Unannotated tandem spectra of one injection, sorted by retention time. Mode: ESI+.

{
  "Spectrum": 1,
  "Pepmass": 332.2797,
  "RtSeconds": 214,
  "msms": [[105.0335, 18], [116.0157, 8], [141.0892, 6], [144.0099, 8], [145.0488, 11], [149.0589, 70], [150.0634, 8], [157.1581, 6], [162.0219, 100], [184.1513, 7], [255.1576, 15], [273.1727, 11], [295.1501, 7], [318.1757, 22]]
}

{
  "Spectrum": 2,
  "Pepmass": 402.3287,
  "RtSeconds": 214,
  "msms": [[97.0648, 29], [109.0611, 34], [121.0997, 30], [135.1199, 30], [218.0854, 29], [225.1843, 73], [226.1880, 33], [245.1379, 100], [291.0985, 28], [331.1115, 44], [349.1894, 37], [383.1442, 57], [386.2009, 42], [400.2693, 41]]
}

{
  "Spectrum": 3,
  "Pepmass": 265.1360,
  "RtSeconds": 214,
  "msms": [[115.0539, 23], [116.0157, 67], [117.0676, 14], [144.0102, 16], [145.0658, 17], [162.0206, 49], [173.0593, 68], [174.0619, 17], [190.0612, 44], [203.0698, 22], [205.0855, 100], [206.0900, 18], [216.1495, 89], [217.0846, 45]]
}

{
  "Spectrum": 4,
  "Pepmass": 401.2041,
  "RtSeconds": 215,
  "msms": [[167.0710, 42], [195.1749, 31], [205.0861, 32], [217.0854, 71], [225.1813, 64], [245.1375, 34], [247.0880, 34], [293.0704, 33], [299.0880, 30], [330.1127, 28], [331.1190, 59], [351.1216, 32], [383.1512, 100], [399.1884, 39]]
}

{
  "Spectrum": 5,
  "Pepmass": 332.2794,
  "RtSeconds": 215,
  "msms": [[105.0333, 27], [145.0509, 18], [149.0591, 100], [150.0627, 25], [152.0634, 11], [153.1278, 12], [162.0204, 35], [171.1422, 18], [191.1476, 11], [195.0957, 15], [195.1318, 11], [271.9026, 11], [318.1729, 15], [330.1123, 14]]
}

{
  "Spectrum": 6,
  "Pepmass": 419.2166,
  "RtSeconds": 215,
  "msms": [[117.0698, 14], [145.0645, 22], [156.0572, 18], [167.0698, 31], [173.0583, 24], [190.0623, 26], [205.0856, 100], [206.0910, 17], [217.0862, 52], [235.0953, 67], [265.1069, 32], [330.1090, 26], [383.1484, 25], [401.1589, 29]]
}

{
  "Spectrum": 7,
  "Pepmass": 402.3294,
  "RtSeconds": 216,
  "msms": [[123.1177, 3], [144.1006, 3], [145.0496, 3], [156.0574, 3], [167.0719, 4], [181.1568, 4], [217.0857, 8], [225.1844, 4], [247.0969, 4], [330.1078, 4], [351.1215, 4], [371.1489, 4], [383.1453, 6], [400.2678, 100]]
}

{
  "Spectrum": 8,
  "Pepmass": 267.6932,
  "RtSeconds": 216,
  "msms": [[116.0157, 21], [144.0119, 50], [145.0590, 16], [162.0218, 100], [190.0596, 25], [205.0854, 38], [214.1590, 17], [216.1516, 87], [217.0861, 21], [223.0931, 17], [235.0959, 17], [247.0737, 28], [249.1439, 23], [259.1480, 35]]
}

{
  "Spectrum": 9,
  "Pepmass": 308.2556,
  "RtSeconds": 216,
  "msms": [[109.1009, 12], [116.0166, 22], [123.0688, 13], [136.0732, 21], [144.0124, 25], [162.0211, 100], [162.1132, 14], [179.0483, 27], [184.1629, 14], [192.1340, 14], [221.1767, 18], [275.2015, 19], [291.1919, 18], [300.2155, 14]]
}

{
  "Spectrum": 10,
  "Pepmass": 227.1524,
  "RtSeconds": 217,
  "msms": [[95.0846, 12], [105.0334, 13], [119.0901, 12], [120.9937, 10], [135.1170, 42], [136.1176, 12], [149.0627, 27], [163.1112, 100], [164.1136, 19], [181.1212, 61], [182.1243, 12], [209.1173, 48], [209.1549, 15], [210.1212, 22]]
}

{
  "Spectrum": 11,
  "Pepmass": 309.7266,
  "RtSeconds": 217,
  "msms": [[99.0804, 7], [116.0158, 12], [144.0084, 7], [145.0626, 7], [162.0220, 37], [164.0192, 5], [179.0479, 16], [221.1728, 100], [222.1762, 6], [258.1786, 27], [293.1783, 7], [300.6879, 10], [301.1804, 22], [301.6910, 15]]
}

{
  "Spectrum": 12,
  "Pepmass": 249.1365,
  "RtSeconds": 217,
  "msms": [[100.0867, 69], [131.0555, 63], [133.0569, 71], [148.1199, 63], [151.1013, 86], [165.0896, 74], [167.1370, 100], [171.0433, 71], [174.1332, 63], [186.1476, 63], [202.0914, 66], [210.1779, 74], [236.1138, 66], [239.1957, 71]]
}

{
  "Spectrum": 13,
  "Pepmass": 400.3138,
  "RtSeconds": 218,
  "msms": [[91.0533, 58], [103.0926, 73], [142.0211, 76], [147.0965, 78], [175.1354, 84], [197.1527, 78], [221.1731, 67], [222.1588, 69], [237.0758, 60], [341.2214, 58], [365.2287, 82], [367.2037, 100], [383.1493, 62], [385.1362, 60]]
}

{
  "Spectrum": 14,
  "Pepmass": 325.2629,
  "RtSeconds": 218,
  "msms": [[86.0934, 6], [91.0538, 21], [114.1010, 6], [161.0974, 10], [165.0922, 10], [181.1257, 7], [199.1656, 7], [233.1633, 100], [234.1685, 13], [235.8803, 8], [267.1209, 8], [270.1743, 8], [285.2789, 7], [319.1791, 8]]
}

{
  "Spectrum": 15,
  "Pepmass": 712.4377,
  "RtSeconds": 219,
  "msms": [[95.0479, 27], [104.1078, 67], [105.0714, 26], [117.0706, 35], [124.9999, 50], [131.0837, 21], [141.0891, 41], [184.0721, 100], [201.1288, 23], [233.1583, 22], [261.1497, 22], [351.2279, 23], [430.4895, 21], [694.3436, 22]]
}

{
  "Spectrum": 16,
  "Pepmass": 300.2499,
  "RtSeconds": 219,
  "msms": [[106.0875, 7], [118.0616, 7], [121.0616, 8], [139.1129, 19], [143.0893, 8], [157.1228, 12], [163.1513, 9], [193.1290, 7], [221.2233, 7], [241.1437, 100], [242.1469, 22], [243.1573, 9], [283.1712, 10], [293.9022, 8]]
}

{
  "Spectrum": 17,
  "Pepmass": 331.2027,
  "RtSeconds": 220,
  "msms": [[121.0379, 16], [139.0508, 28], [147.0798, 12], [149.0591, 100], [150.0625, 14], [151.0566, 12], [162.0209, 18], [179.0461, 13], [212.1375, 15], [242.1444, 20], [271.1519, 12], [285.1491, 13], [293.2109, 15], [315.1218, 23]]
}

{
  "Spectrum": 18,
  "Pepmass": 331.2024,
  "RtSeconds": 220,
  "msms": [[105.0332, 9], [111.0801, 8], [121.0390, 13], [149.0587, 100], [150.0619, 12], [155.0865, 8], [242.1425, 8], [268.1597, 14], [271.1407, 12], [271.1631, 11], [279.1972, 10], [297.2071, 10], [315.1201, 17], [329.2141, 8]]
}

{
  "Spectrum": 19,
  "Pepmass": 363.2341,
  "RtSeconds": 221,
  "msms": [[107.0863, 33], [149.1321, 30], [162.0203, 77], [163.0766, 39], [164.0788, 42], [165.0798, 18], [167.1425, 100], [260.1642, 29], [270.1503, 52], [300.1662, 20], [344.2248, 19], [345.2249, 22], [346.1692, 59], [361.1997, 20]]
}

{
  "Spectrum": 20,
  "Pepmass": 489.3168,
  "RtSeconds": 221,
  "msms": [[157.1184, 38], [193.0840, 39], [195.0403, 38], [251.2020, 42], [275.2034, 69], [293.2111, 99], [294.2149, 59], [311.2222, 100], [327.1960, 37], [335.1849, 41], [455.2606, 79], [472.2333, 71], [473.2645, 55], [487.2499, 54]]
}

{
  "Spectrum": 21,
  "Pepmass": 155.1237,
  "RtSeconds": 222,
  "msms": [[91.0522, 12], [95.0846, 71], [96.0913, 24], [99.0421, 16], [99.0809, 12], [109.1010, 100], [110.1038, 11], [113.0594, 20], [119.0840, 40], [127.1114, 14], [133.0482, 17], [137.0943, 47], [139.0045, 12], [142.0573, 18]]
}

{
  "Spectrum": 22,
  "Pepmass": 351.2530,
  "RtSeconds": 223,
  "msms": [[109.0652, 16], [113.0543, 16], [165.1331, 17], [187.1146, 17], [190.1209, 16], [229.0720, 17], [252.1694, 16], [272.1125, 17], [277.1767, 16], [289.0350, 18], [289.1330, 16], [315.1936, 17], [349.1608, 65], [349.1980, 100]]
}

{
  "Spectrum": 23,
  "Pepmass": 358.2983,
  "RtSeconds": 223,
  "msms": [[95.0851, 15], [105.0330, 24], [147.0768, 19], [151.1475, 52], [162.0193, 10], [163.0749, 100], [164.0787, 14], [179.1426, 39], [184.0732, 55], [197.1532, 41], [299.1854, 25], [329.1025, 13], [353.2698, 13], [356.2391, 18]]
}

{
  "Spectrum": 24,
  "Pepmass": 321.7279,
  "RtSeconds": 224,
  "msms": [[116.0187, 11], [119.0841, 20], [144.1013, 20], [162.0206, 32], [162.1120, 27], [163.0238, 13], [173.1299, 15], [194.1582, 11], [224.1622, 17], [233.1747, 100], [234.1789, 13], [270.1772, 21], [312.6879, 25], [313.1793, 31]]
}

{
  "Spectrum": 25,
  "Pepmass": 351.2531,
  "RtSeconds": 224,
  "msms": [[135.0791, 20], [147.1127, 16], [160.0075, 16], [168.0456, 16], [205.0929, 18], [211.1318, 34], [212.1374, 22], [213.1021, 18], [263.2197, 20], [298.7451, 16], [327.7213, 18], [333.2137, 31], [349.1650, 79], [349.1973, 100]]
}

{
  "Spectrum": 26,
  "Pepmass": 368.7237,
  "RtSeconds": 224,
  "msms": [[104.1068, 49], [119.0878, 19], [147.1165, 28], [184.0740, 100], [258.1087, 34], [267.0625, 14], [280.1638, 39], [312.1279, 22], [324.1069, 15], [349.2021, 20], [353.1933, 18], [366.1393, 71], [367.1434, 32], [367.2089, 46]]
}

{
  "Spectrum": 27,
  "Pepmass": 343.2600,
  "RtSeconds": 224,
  "msms": [[105.0334, 63], [130.0522, 11], [147.0769, 18], [163.0752, 100], [164.0808, 11], [183.0933, 10], [209.1530, 15], [211.1688, 18], [267.1533, 13], [293.2116, 17], [298.2056, 14], [307.1682, 14], [311.2187, 14], [327.1765, 13]]
}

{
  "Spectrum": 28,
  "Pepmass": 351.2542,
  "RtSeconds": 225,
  "msms": [[107.0871, 43], [129.0558, 33], [133.1022, 29], [145.1040, 29], [162.0225, 36], [211.1306, 53], [255.2096, 57], [255.2459, 35], [263.1551, 53], [269.1719, 29], [317.2143, 31], [329.2490, 35], [349.1528, 33], [349.1974, 100]]
}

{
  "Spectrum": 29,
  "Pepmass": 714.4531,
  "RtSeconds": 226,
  "msms": [[95.0848, 16], [99.0809, 16], [104.1063, 18], [124.9988, 42], [157.1016, 14], [172.1200, 14], [177.0923, 15], [184.0738, 100], [205.1128, 13], [333.2076, 13], [355.1213, 13], [411.2029, 12], [459.6663, 12], [523.3337, 12]]
}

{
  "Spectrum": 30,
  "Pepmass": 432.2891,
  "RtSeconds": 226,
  "msms": [[107.0818, 33], [119.0843, 32], [129.0546, 28], [135.1208, 21], [184.0675, 27], [215.1748, 26], [233.0713, 27], [251.2001, 35], [275.1976, 33], [293.2167, 36], [295.2277, 23], [311.2169, 100], [415.2273, 25], [416.2347, 23]]
}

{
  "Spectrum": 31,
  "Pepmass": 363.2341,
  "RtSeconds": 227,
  "msms": [[105.0328, 6], [116.0168, 7], [130.0504, 6], [149.1316, 8], [162.0214, 59], [163.0743, 10], [167.1426, 100], [168.1459, 17], [185.1535, 5], [242.1536, 8], [260.1661, 11], [270.1526, 29], [345.1833, 9], [346.1688, 48]]
}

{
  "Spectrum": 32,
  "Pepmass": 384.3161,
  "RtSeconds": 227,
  "msms": [[107.0831, 61], [119.0011, 57], [125.1091, 59], [132.0911, 55], [197.1154, 59], [251.1283, 63], [307.1865, 71], [316.1391, 59], [337.1062, 69], [348.1521, 73], [349.1374, 86], [367.1169, 57], [382.2555, 57], [382.2910, 100]]
}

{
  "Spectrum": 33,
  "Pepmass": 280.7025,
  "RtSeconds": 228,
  "msms": [[116.0143, 21], [135.0828, 19], [144.0094, 22], [162.0228, 50], [208.1412, 18], [229.1568, 49], [244.1270, 45], [245.1510, 34], [251.1358, 47], [263.1589, 33], [264.1745, 24], [265.1845, 19], [272.1588, 100], [273.1542, 30]]
}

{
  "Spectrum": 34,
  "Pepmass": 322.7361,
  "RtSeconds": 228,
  "msms": [[91.0545, 24], [116.0140, 24], [127.0736, 23], [162.0234, 54], [225.1791, 40], [228.1130, 23], [234.1802, 100], [271.1888, 31], [305.2083, 35], [307.1939, 26], [313.6937, 38], [314.7025, 29], [320.2291, 32], [321.1710, 51]]
}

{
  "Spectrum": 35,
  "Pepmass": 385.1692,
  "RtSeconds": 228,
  "msms": [[151.1104, 23], [153.0522, 32], [191.0731, 22], [195.0810, 19], [205.0620, 22], [231.1754, 23], [249.1848, 74], [267.1943, 100], [323.0931, 49], [324.0924, 21], [337.1022, 26], [355.1114, 16], [369.1330, 17], [383.1955, 22]]
}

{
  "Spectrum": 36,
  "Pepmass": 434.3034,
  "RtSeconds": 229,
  "msms": [[105.0694, 18], [122.0249, 18], [253.2153, 19], [277.2140, 27], [278.2198, 30], [279.2094, 17], [295.2263, 42], [296.2270, 27], [313.2360, 100], [399.2002, 44], [415.2309, 20], [417.2463, 20], [432.2314, 28], [432.2888, 20]]
}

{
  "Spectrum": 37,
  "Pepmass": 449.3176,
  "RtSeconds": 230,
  "msms": [[109.0996, 13], [133.0997, 9], [151.1107, 11], [162.0228, 23], [169.1221, 13], [179.0473, 68], [233.1912, 13], [251.2007, 67], [252.2025, 21], [269.2109, 84], [270.2138, 16], [430.2272, 11], [431.2343, 13], [447.2509, 100]]
}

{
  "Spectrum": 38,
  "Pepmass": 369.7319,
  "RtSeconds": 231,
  "msms": [[105.0667, 31], [116.0173, 32], [162.0213, 40], [179.0492, 32], [181.1550, 32], [182.1567, 35], [184.0718, 100], [271.1000, 35], [272.1300, 41], [274.0862, 82], [281.1713, 30], [312.1850, 30], [355.1776, 34], [367.2080, 53]]
}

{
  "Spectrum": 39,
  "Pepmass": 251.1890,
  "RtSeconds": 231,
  "msms": [[105.0326, 38], [106.0363, 21], [107.0851, 22], [108.0770, 21], [135.0736, 20], [153.1255, 22], [155.1113, 27], [207.1567, 25], [217.0617, 26], [221.0460, 25], [231.1667, 25], [233.1493, 34], [246.8761, 23], [249.1450, 100]]
}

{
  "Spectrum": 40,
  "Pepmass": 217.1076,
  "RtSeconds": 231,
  "msms": [[96.0547, 55], [105.0337, 83], [115.0779, 55], [117.0936, 64], [121.1010, 64], [155.0666, 100], [168.0405, 59], [174.0834, 64], [175.0027, 62], [180.0090, 57], [181.1231, 55], [186.0717, 67], [188.0759, 57], [203.1302, 55]]
}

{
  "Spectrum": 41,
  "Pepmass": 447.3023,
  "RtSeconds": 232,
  "msms": [[107.0855, 6], [116.0152, 6], [179.0472, 15], [227.1320, 6], [233.0755, 6], [233.1905, 10], [249.1851, 6], [251.1609, 19], [251.2007, 55], [252.2042, 6], [269.2109, 100], [270.2119, 16], [430.2240, 11], [431.2264, 6]]
}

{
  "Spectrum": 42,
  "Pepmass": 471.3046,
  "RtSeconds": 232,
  "msms": [[91.0546, 4], [105.0693, 4], [117.0694, 4], [133.0982, 4], [143.0279, 4], [179.0486, 10], [189.0327, 4], [275.2003, 10], [293.2123, 4], [357.1472, 100], [358.1506, 20], [359.1474, 7], [453.2404, 10], [454.2432, 5]]
}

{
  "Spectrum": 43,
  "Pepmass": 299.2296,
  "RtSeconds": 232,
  "msms": [[129.0642, 24], [130.0494, 72], [135.1205, 26], [147.0751, 100], [153.1280, 61], [170.1538, 44], [181.0829, 16], [191.0688, 13], [210.1290, 11], [254.1736, 15], [257.2445, 15], [258.2502, 17], [281.1851, 15], [282.1717, 17]]
}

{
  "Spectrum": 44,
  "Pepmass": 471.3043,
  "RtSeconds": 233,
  "msms": [[117.0687, 5], [139.1124, 5], [179.0495, 7], [254.1209, 8], [257.1881, 8], [261.1062, 5], [275.2009, 33], [276.2084, 7], [293.2109, 24], [294.2139, 7], [357.1481, 100], [358.1510, 21], [368.2236, 5], [453.2394, 11]]
}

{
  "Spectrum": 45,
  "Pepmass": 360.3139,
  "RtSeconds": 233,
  "msms": [[105.0327, 51], [124.9979, 8], [141.0915, 6], [145.0629, 7], [162.0187, 8], [163.0749, 100], [164.0785, 16], [164.1535, 7], [201.1399, 6], [215.1457, 7], [283.1886, 10], [343.1982, 12], [353.2645, 11], [358.2590, 11]]
}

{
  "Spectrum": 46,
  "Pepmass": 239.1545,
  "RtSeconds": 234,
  "msms": [[105.0337, 54], [106.0354, 5], [163.0753, 100], [164.0784, 17]]
}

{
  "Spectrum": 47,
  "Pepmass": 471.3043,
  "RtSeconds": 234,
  "msms": [[116.0157, 14], [189.0323, 7], [233.0759, 13], [261.1081, 20], [275.1991, 19], [276.2019, 8], [293.2107, 100], [294.2120, 12], [309.1483, 25], [357.1485, 65], [358.1514, 14], [359.1440, 7], [368.2266, 7], [454.2270, 10]]
}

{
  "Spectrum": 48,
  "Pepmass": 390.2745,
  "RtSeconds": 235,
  "msms": [[91.0516, 4], [119.0859, 5], [122.0268, 7], [135.1160, 11], [147.0451, 5], [153.1268, 4], [205.1927, 4], [215.1816, 5], [233.1888, 15], [251.1998, 100], [252.2020, 18], [269.2106, 100], [270.2142, 26], [372.2202, 5]]
}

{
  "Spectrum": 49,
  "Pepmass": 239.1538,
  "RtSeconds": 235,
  "msms": [[101.0937, 6], [105.0322, 42], [106.0385, 12], [110.0682, 5], [117.0011, 5], [125.0534, 4], [143.0654, 4], [159.0657, 4], [161.1436, 4], [162.0484, 5], [163.0745, 100], [164.0800, 16], [165.0847, 9], [220.1127, 4]]
}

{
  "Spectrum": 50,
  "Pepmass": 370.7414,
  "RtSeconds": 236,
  "msms": [[104.1091, 42], [105.1089, 26], [162.0213, 22], [166.0629, 18], [179.0471, 21], [184.0708, 100], [258.1085, 20], [273.1780, 26], [277.2194, 20], [282.1815, 50], [351.2548, 34], [361.6939, 24], [362.1862, 21], [369.2220, 19]]
}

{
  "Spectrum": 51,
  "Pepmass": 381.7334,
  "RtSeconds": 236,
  "msms": [[104.1061, 94], [105.0721, 36], [121.0625, 43], [183.0975, 34], [184.0736, 100], [217.1604, 31], [258.1118, 29], [293.1724, 67], [355.1223, 35], [361.2363, 46], [373.1785, 49], [379.1683, 35], [379.2087, 65], [380.2065, 97]]
}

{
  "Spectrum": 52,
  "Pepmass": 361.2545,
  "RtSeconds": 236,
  "msms": [[105.0326, 50], [125.0963, 12], [139.1099, 14], [162.0216, 39], [163.0750, 100], [164.0768, 21], [183.1747, 15], [251.1142, 9], [270.2100, 10], [293.1901, 9], [309.1254, 10], [343.2147, 12], [344.1834, 20], [359.2620, 30]]
}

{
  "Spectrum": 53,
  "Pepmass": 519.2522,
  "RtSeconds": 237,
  "msms": [[105.0683, 10], [119.0845, 13], [165.0965, 6], [295.2600, 8], [303.2299, 12], [321.2411, 31], [322.2408, 8], [339.2491, 18], [340.2534, 9], [499.2862, 8], [500.2690, 16], [501.2723, 8], [501.3086, 7], [517.2937, 100]]
}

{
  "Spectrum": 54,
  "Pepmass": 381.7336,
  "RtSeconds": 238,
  "msms": [[91.0609, 37], [104.1072, 37], [113.0713, 36], [127.0737, 49], [153.0604, 36], [156.1133, 36], [162.0713, 41], [184.0709, 100], [293.1699, 59], [317.7848, 37], [335.2177, 45], [379.1685, 36], [379.2034, 84], [380.2022, 41]]
}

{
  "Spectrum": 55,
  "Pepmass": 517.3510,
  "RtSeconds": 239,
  "msms": [[162.0208, 65], [165.1650, 58], [171.1106, 55], [179.0452, 85], [243.2132, 57], [261.1082, 72], [263.1200, 62], [271.0839, 60], [277.0817, 60], [303.2307, 95], [321.2460, 74], [339.2535, 88], [401.7038, 63], [515.2749, 100]]
}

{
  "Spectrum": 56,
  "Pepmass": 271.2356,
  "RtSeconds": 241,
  "msms": [[97.0635, 16], [142.0759, 12], [145.0997, 19], [147.1162, 26], [155.0849, 15], [157.1003, 13], [161.1321, 18], [171.1173, 22], [175.1446, 18], [197.1353, 21], [213.1644, 15], [225.1617, 19], [227.1816, 20], [253.1955, 100]]
}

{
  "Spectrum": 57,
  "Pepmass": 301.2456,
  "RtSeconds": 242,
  "msms": [[95.0835, 12], [101.0720, 14], [129.0662, 79], [130.0488, 100], [131.0508, 20], [137.1335, 41], [147.0768, 70], [148.0792, 9], [170.1495, 13], [172.1687, 21], [243.0548, 10], [283.2029, 10], [284.1847, 11], [285.2280, 10]]
}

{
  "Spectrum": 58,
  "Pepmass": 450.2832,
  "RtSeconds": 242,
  "msms": [[111.0438, 9], [113.0604, 3], [127.0757, 2], [155.0705, 11], [173.0809, 2], [389.1792, 2], [433.2068, 100], [434.2108, 21], [435.2122, 5]]
}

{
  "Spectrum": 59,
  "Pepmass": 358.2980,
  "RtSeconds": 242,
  "msms": [[76.0085, 9], [91.0546, 9], [105.0318, 27], [129.0754, 16], [137.1296, 11], [155.1402, 12], [163.0746, 100], [164.0758, 14], [197.1505, 13], [215.1648, 10], [236.0814, 14], [237.0860, 16], [259.0911, 9], [325.6729, 11]]
}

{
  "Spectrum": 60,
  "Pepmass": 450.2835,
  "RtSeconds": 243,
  "msms": [[111.0437, 6], [127.0750, 3], [155.0705, 11], [173.0798, 2], [236.0806, 5], [389.1800, 2], [433.2070, 100], [434.2096, 21], [435.2125, 5]]
}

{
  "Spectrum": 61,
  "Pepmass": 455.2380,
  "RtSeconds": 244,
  "msms": [[117.0700, 10], [141.0679, 11], [163.0734, 10], [169.0316, 10], [261.1147, 17], [261.1981, 10], [305.1607, 11], [317.1948, 10], [329.6787, 13], [337.1279, 11], [353.1871, 10], [359.8617, 13], [453.2103, 100], [453.2574, 18]]
}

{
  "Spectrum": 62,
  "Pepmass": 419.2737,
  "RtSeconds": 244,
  "msms": [[157.0848, 8], [171.0992, 8], [213.1125, 42], [214.1145, 15], [217.1413, 14], [227.1271, 72], [228.1313, 8], [231.1229, 29], [245.1400, 38], [369.2240, 9], [383.2048, 42], [387.2384, 17], [401.2168, 100], [402.2178, 23]]
}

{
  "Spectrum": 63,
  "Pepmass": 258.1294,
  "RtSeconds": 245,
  "msms": [[105.0329, 37], [106.0363, 4], [117.0909, 16], [118.0984, 3], [123.0421, 6], [160.9927, 5], [163.0755, 100], [164.0776, 18], [165.0811, 4], [179.0034, 4], [197.0128, 6], [197.0829, 8], [239.1277, 70], [240.1306, 28]]
}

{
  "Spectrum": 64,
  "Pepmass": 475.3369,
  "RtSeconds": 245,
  "msms": [[105.0320, 39], [117.0899, 19], [162.0222, 30], [163.0752, 54], [179.0478, 100], [179.1442, 23], [239.1283, 69], [261.1117, 21], [277.2173, 47], [279.2307, 19], [295.2257, 60], [296.2281, 19], [459.2598, 18], [473.2682, 67]]
}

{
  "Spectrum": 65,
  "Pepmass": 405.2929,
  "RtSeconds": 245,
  "msms": [[143.1090, 12], [162.0242, 11], [163.0721, 13], [171.1009, 15], [189.1111, 10], [217.1429, 68], [227.1283, 24], [245.1374, 48], [335.2295, 13], [347.1820, 25], [369.2278, 39], [370.2296, 15], [387.2404, 100], [388.2434, 15]]
}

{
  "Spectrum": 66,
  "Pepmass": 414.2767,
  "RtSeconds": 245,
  "msms": [[105.0705, 30], [119.0871, 28], [122.0247, 32], [133.1022, 45], [160.1183, 28], [229.1909, 31], [257.1920, 31], [275.2014, 99], [276.2048, 30], [277.2191, 39], [293.2100, 100], [296.0961, 38], [296.2222, 29], [397.2176, 31]]
}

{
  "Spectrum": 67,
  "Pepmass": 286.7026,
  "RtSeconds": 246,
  "msms": [[135.0482, 25], [162.0227, 100], [164.1153, 25], [179.0509, 46], [184.1620, 25], [227.1478, 26], [235.1641, 57], [236.1614, 25], [238.1055, 31], [267.1567, 27], [267.1942, 38], [267.7192, 25], [278.1772, 30], [283.2136, 26]]
}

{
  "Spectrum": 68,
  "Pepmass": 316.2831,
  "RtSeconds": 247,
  "msms": [[95.0887, 7], [105.0341, 31], [106.0384, 9], [149.0584, 100], [150.0626, 27], [151.0645, 6], [174.0152, 7], [174.1464, 8], [231.1137, 8], [243.2037, 7], [253.1349, 6], [255.1584, 9], [257.1728, 31], [314.2399, 6]]
}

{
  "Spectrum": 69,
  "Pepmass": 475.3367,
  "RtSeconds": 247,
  "msms": [[161.1317, 4], [162.0212, 11], [179.0482, 100], [179.1426, 9], [180.0508, 4], [181.0425, 4], [197.1533, 8], [261.1085, 2], [277.2144, 4], [279.2315, 7], [280.2376, 2], [295.2268, 6], [359.1605, 3], [473.2646, 12]]
}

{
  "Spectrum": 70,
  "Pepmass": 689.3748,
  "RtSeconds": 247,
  "msms": [[90.0468, 68], [101.0604, 93], [116.0653, 75], [131.0828, 100], [195.1012, 86], [197.1266, 66], [309.1850, 77], [350.2002, 77], [363.2296, 82], [393.2235, 82], [416.7568, 68], [452.1395, 75], [573.3262, 68], [679.4319, 75]]
}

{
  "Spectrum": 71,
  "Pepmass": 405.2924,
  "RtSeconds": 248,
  "msms": [[107.0842, 3], [125.0943, 3], [171.1017, 12], [189.1108, 5], [217.1426, 20], [218.1473, 2], [227.1278, 14], [245.1378, 28], [246.1398, 4], [285.1710, 2], [369.2266, 20], [370.2290, 6], [387.2373, 100], [388.2394, 21]]
}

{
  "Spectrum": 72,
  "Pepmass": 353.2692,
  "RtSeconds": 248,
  "msms": [[130.0446, 40], [143.0702, 30], [161.1322, 44], [173.1324, 27], [184.1537, 27], [189.1105, 27], [215.0306, 27], [216.9386, 30], [233.1613, 28], [240.1190, 28], [255.2064, 35], [257.0787, 31], [278.1538, 28], [351.2147, 100]]
}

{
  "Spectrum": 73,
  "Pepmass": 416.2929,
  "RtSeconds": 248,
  "msms": [[105.0700, 6], [139.0748, 7], [145.1006, 6], [151.1113, 6], [161.1312, 9], [163.1111, 6], [241.1946, 6], [259.2053, 26], [260.2089, 6], [277.2164, 100], [278.2196, 17], [295.2261, 97], [296.2296, 21], [370.2390, 6]]
}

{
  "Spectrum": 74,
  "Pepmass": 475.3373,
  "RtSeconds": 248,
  "msms": [[95.0861, 6], [105.0695, 4], [116.0168, 4], [119.0844, 4], [133.1018, 4], [161.1315, 11], [162.0219, 22], [179.0485, 100], [179.1435, 18], [180.0512, 7], [197.1519, 11], [279.2316, 17], [297.2411, 6], [473.2657, 4]]
}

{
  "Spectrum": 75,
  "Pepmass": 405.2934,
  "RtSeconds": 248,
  "msms": [[97.0666, 7], [125.0975, 8], [171.0985, 7], [189.1116, 10], [213.1175, 7], [217.1437, 19], [227.1283, 18], [245.1367, 40], [246.1457, 7], [369.2278, 19], [370.2331, 12], [387.2371, 100], [388.2421, 27], [389.2391, 10]]
}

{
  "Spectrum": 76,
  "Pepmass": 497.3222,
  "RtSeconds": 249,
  "msms": [[105.0699, 24], [116.0145, 14], [119.0847, 12], [129.0710, 17], [133.0611, 13], [261.1083, 100], [262.1109, 23], [283.2037, 24], [301.2154, 50], [319.2260, 95], [320.2296, 25], [383.1610, 44], [385.1774, 13], [480.2341, 20]]
}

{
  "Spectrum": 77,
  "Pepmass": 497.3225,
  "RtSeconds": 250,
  "msms": [[105.0678, 13], [159.1159, 14], [171.1179, 11], [179.0489, 16], [187.1157, 10], [207.1403, 14], [261.1088, 100], [262.1122, 12], [283.2009, 14], [301.2148, 26], [319.2278, 47], [383.1617, 88], [384.1685, 27], [385.1697, 18]]
}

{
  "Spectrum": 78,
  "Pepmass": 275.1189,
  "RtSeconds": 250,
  "msms": [[100.1126, 68], [105.0702, 84], [107.0830, 68], [117.0678, 68], [135.0898, 77], [143.1036, 84], [181.1204, 68], [198.0868, 81], [199.1123, 77], [225.1529, 90], [241.1986, 71], [259.1295, 71], [266.1081, 90], [266.1437, 100]]
}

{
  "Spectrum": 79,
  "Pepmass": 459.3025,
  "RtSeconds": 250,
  "msms": [[116.0150, 14], [119.0835, 16], [125.0423, 16], [147.1187, 13], [162.0232, 18], [217.1950, 25], [235.2034, 16], [263.2015, 100], [264.2050, 24], [281.2081, 13], [366.2110, 17], [424.2146, 27], [441.2403, 31], [442.2234, 37]]
}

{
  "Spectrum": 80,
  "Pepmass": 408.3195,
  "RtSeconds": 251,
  "msms": [[107.0850, 61], [118.0507, 57], [145.1020, 69], [161.0906, 55], [183.1299, 100], [193.0681, 65], [200.0728, 61], [226.0307, 55], [230.1564, 63], [247.1665, 69], [247.2072, 55], [258.2244, 57], [373.2290, 69], [388.2274, 84]]
}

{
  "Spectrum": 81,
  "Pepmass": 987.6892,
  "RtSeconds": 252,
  "msms": [[99.0822, 3], [116.0145, 4], [131.0853, 5], [173.0958, 3], [195.1123, 3], [219.1308, 3], [257.2303, 3], [261.2168, 6], [279.2332, 16], [297.2433, 5], [475.2832, 100], [476.2864, 30], [477.2811, 6], [497.2629, 3]]
}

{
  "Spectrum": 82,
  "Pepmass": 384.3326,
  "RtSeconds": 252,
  "msms": [[135.0798, 76], [144.1005, 100], [155.1062, 75], [156.0858, 45], [163.1123, 51], [217.1085, 47], [227.1576, 51], [266.2430, 47], [277.0847, 45], [307.1119, 49], [368.9319, 58], [369.2623, 64], [381.9096, 53], [382.1841, 60]]
}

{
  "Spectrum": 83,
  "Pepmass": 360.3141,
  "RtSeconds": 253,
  "msms": [[95.0867, 7], [105.0336, 22], [144.0986, 5], [145.0501, 20], [146.0517, 5], [163.0750, 100], [163.1456, 9], [164.0778, 7], [181.1586, 9], [199.1683, 5], [283.1862, 23], [301.2009, 21], [302.1996, 6], [343.2242, 5]]
}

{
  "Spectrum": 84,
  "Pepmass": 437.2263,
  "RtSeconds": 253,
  "msms": [[107.0871, 12], [117.0689, 10], [122.0268, 12], [145.0979, 9], [159.1134, 14], [221.1464, 13], [235.1320, 27], [295.1560, 12], [296.1595, 13], [317.1349, 11], [377.1555, 100], [378.1575, 22], [435.2382, 26], [435.2686, 26]]
}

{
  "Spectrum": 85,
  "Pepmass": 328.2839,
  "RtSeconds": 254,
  "msms": [[105.0335, 21], [123.1178, 23], [125.0556, 31], [139.0724, 23], [139.1147, 21], [149.0612, 36], [149.1362, 36], [151.1111, 20], [153.0480, 20], [183.1057, 23], [269.1731, 100], [270.1788, 22], [275.1952, 26], [326.2112, 31]]
}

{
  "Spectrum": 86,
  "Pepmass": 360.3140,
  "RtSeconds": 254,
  "msms": [[105.0328, 33], [125.0956, 13], [144.1010, 8], [145.0487, 21], [146.0535, 5], [163.0756, 100], [164.0818, 13], [177.1025, 4], [181.1595, 8], [209.1171, 6], [263.7133, 5], [283.1894, 21], [301.2018, 18], [340.1826, 4]]
}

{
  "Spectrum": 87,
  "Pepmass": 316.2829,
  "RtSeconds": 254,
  "msms": [[105.0322, 28], [125.0645, 4], [129.0655, 14], [130.0542, 4], [137.1332, 5], [144.1005, 12], [147.0738, 15], [149.0590, 58], [150.0613, 8], [155.1414, 18], [214.8703, 4], [236.1062, 4], [257.1742, 100], [258.1781, 16]]
}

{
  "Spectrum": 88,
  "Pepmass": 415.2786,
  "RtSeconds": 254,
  "msms": [[122.0260, 29], [125.0939, 36], [137.1322, 24], [161.1305, 28], [171.0983, 32], [179.1433, 51], [189.1110, 43], [197.1542, 56], [227.1275, 100], [256.2113, 24], [261.1115, 26], [279.2337, 42], [297.2409, 18], [397.2211, 19]]
}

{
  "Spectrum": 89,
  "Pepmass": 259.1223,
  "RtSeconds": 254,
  "msms": [[95.0460, 37], [160.1181, 37], [164.0779, 100], [176.1433, 44], [181.0801, 41], [184.0944, 40], [196.0520, 41], [216.1749, 43], [231.1304, 46], [236.0970, 71], [245.0686, 52], [248.0770, 38], [257.0883, 41], [257.1771, 43]]
}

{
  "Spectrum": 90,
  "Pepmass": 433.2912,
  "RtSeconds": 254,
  "msms": [[107.0846, 4], [171.0999, 10], [189.1099, 7], [227.1277, 64], [228.1324, 7], [245.1379, 100], [246.1411, 12], [255.2087, 8], [397.2221, 21], [398.2231, 7], [415.2327, 50], [416.2340, 13], [417.2369, 4], [431.2431, 9]]
}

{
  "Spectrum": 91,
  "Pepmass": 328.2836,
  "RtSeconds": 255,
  "msms": [[130.0514, 32], [149.0585, 52], [155.1039, 48], [177.0874, 100], [191.1831, 31], [200.0897, 33], [209.1069, 32], [269.1753, 93], [270.1796, 45], [271.1897, 31], [275.2022, 45], [285.2772, 44], [313.2113, 46], [326.2262, 29]]
}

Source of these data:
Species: Homo sapiens
Acquired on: maXis
Sample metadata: material: skin swab
Study: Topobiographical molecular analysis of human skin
